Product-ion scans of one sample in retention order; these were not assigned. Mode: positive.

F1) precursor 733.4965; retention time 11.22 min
++++ [50-100%]: m/z 69.0443
++ [4-15%]: m/z 70.0476

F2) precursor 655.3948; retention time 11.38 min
++++ [50-100%]: m/z 69.0453
+++ [15-50%]: m/z 69.0415

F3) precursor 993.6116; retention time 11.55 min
++++ [50-100%]: m/z 993.6084
+++ [15-50%]: m/z 481.2740; 535.3223
++ [4-15%]: m/z 201.1111; 313.2372; 482.2796; 536.3247; 681.3806; 682.3777; 735.4250
+ [0-4%]: m/z 129.0535; 247.7923; 270.7888; 314.2398; 369.1478; 376.9990; 401.2127; 512.2643; 528.4454; 605.4089; 624.9222; 629.9605; 656.0638; 678.7136; 736.4216; 881.4618; 906.5356; 921.4978

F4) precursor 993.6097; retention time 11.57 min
++++ [50-100%]: m/z 993.6093
++ [4-15%]: m/z 111.9273; 183.1046; 196.8231; 457.0808; 461.7953; 481.2726; 535.3187; 591.2248; 605.4380; 757.3450; 785.5258

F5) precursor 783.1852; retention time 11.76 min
++++ [50-100%]: m/z 783.1829
+ [0-4%]: m/z 52.0115; 77.0833; 78.9343; 115.9500; 129.9118; 141.8514; 176.2248; 257.1448; 258.7325; 319.0587; 363.1587; 529.3477; 548.2421; 694.2476

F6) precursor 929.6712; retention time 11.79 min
++++ [50-100%]: m/z 929.6714
+++ [15-50%]: m/z 227.2001
++ [4-15%]: m/z 228.2037
+ [0-4%]: m/z 61.9112; 65.9184; 66.9177; 70.0256; 75.9697; 88.1114; 118.1410; 125.8712; 159.0189; 296.3320; 364.6734; 507.4187; 913.8038

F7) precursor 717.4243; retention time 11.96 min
++++ [50-100%]: m/z 669.4015; 702.3994
+++ [15-50%]: m/z 228.1483; 402.2877; 416.3050; 497.2760
++ [4-15%]: m/z 123.0407; 181.0824; 195.0966; 209.0767; 214.1320; 316.3045; 383.2150; 425.1794; 433.7104; 441.2113; 461.3186; 465.2492; 481.2428; 514.2436; 544.0908; 559.0726; 602.7628; 657.5253; 687.3987

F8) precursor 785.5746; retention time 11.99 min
++++ [50-100%]: m/z 785.5723
+ [0-4%]: m/z 54.8930; 57.0361; 410.9599; 481.2107; 558.1803; 605.3466

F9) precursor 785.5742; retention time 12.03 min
++++ [50-100%]: m/z 785.5732
+ [0-4%]: m/z 58.9931; 76.9064; 109.8745; 234.9037; 235.7597; 248.8090; 252.8300; 274.0441; 389.8857; 525.7526; 663.6415; 707.6292

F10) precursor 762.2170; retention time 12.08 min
++++ [50-100%]: m/z 167.0548; 299.0609; 300.0612; 301.0583; 361.0249
+++ [15-50%]: m/z 91.0569; 168.0553; 169.0516; 225.0410; 239.0948; 240.0946; 241.0908; 302.0581; 346.9714; 357.0675; 359.0262; 360.0276; 362.0250; 363.0229
++ [4-15%]: m/z 114.0728; 149.0440; 226.0421; 227.0389; 303.0542; 355.0678; 356.0691; 417.0323; 419.0306

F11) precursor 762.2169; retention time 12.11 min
++++ [50-100%]: m/z 167.0551; 299.0605; 301.0584; 361.0252
+++ [15-50%]: m/z 91.0568; 149.0446; 168.0549; 169.0519; 225.0421; 239.0938; 240.0953; 241.0918; 300.0609; 302.0587; 303.0567; 346.9706; 357.0656; 359.0261; 360.0262; 362.0266; 363.0210; 417.0336
++ [4-15%]: m/z 114.0726; 227.0388; 345.9748; 355.0673; 418.0318; 419.0290

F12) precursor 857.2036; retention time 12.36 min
++++ [50-100%]: m/z 857.2032
+ [0-4%]: m/z 73.9930; 84.9336; 88.8829; 147.9147; 262.2882; 319.6524; 476.2494; 644.2764; 690.5847

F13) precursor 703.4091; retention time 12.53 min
++++ [50-100%]: m/z 671.3820
+++ [15-50%]: m/z 483.2258
++ [4-15%]: m/z 277.0597; 293.0924; 447.3074; 481.2458; 645.3663; 655.3533; 685.3951

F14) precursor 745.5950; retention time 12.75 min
++++ [50-100%]: m/z 195.0989; 272.9713; 325.0762; 489.3537; 745.5973
+++ [15-50%]: m/z 254.9980; 268.9780; 339.0909; 467.3693; 551.5028; 573.4725
++ [4-15%]: m/z 79.1113; 80.9575; 109.1005; 129.0927; 165.8786; 240.9807; 247.0791; 255.3046; 286.9889; 327.0927; 409.1685; 426.6908; 426.7477; 433.2699; 493.2558; 580.1825

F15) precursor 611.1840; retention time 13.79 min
++++ [50-100%]: m/z 239.0947; 355.0691; 356.0699
+++ [15-50%]: m/z 91.0570; 167.0549; 240.0948; 285.0088; 286.0096; 299.0613; 300.0616; 303.0197; 374.0798; 419.9939
++ [4-15%]: m/z 149.0441; 168.0546; 221.0827; 225.0417; 268.9789; 269.9779; 281.0506; 286.9881; 287.9883; 304.0203; 344.9758; 345.9765; 373.0796; 416.0359; 418.9940

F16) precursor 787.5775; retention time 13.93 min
++++ [50-100%]: m/z 89.0601; 133.0863; 227.7479; 249.0440; 303.1129; 403.1447
+++ [15-50%]: m/z 57.9325; 79.9733; 84.9230; 143.1608; 221.1373; 233.0704; 502.5258; 636.9117

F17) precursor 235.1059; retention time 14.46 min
++++ [50-100%]: m/z 235.1056
+++ [15-50%]: m/z 111.0532; 151.0387
++ [4-15%]: m/z 131.9739
+ [0-4%]: m/z 113.9632; 224.9268; 229.9263

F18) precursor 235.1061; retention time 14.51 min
++++ [50-100%]: m/z 235.1059
+++ [15-50%]: m/z 111.0534; 151.0388
+ [0-4%]: m/z 113.9634; 131.9740; 224.9268; 229.9265

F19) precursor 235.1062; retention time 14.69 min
++++ [50-100%]: m/z 235.1059
+++ [15-50%]: m/z 111.0533; 151.0388
+ [0-4%]: m/z 131.9740; 229.9272

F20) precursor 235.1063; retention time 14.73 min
++++ [50-100%]: m/z 235.1059
+++ [15-50%]: m/z 111.0534; 151.0388
+ [0-4%]: m/z 113.9636; 131.9737; 229.9281

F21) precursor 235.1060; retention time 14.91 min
++++ [50-100%]: m/z 235.1056
+++ [15-50%]: m/z 111.0532; 151.0386
+ [0-4%]: m/z 131.9740; 229.9274

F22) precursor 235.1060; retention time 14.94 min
++++ [50-100%]: m/z 235.1055
+++ [15-50%]: m/z 111.0532; 151.0385
+ [0-4%]: m/z 113.9630; 131.9738; 229.9269

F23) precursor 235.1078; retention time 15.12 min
++++ [50-100%]: m/z 235.1059
+++ [15-50%]: m/z 111.0534; 151.0388

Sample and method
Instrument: LTQ Orbitrap Elite
Sample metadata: run type: blank
Data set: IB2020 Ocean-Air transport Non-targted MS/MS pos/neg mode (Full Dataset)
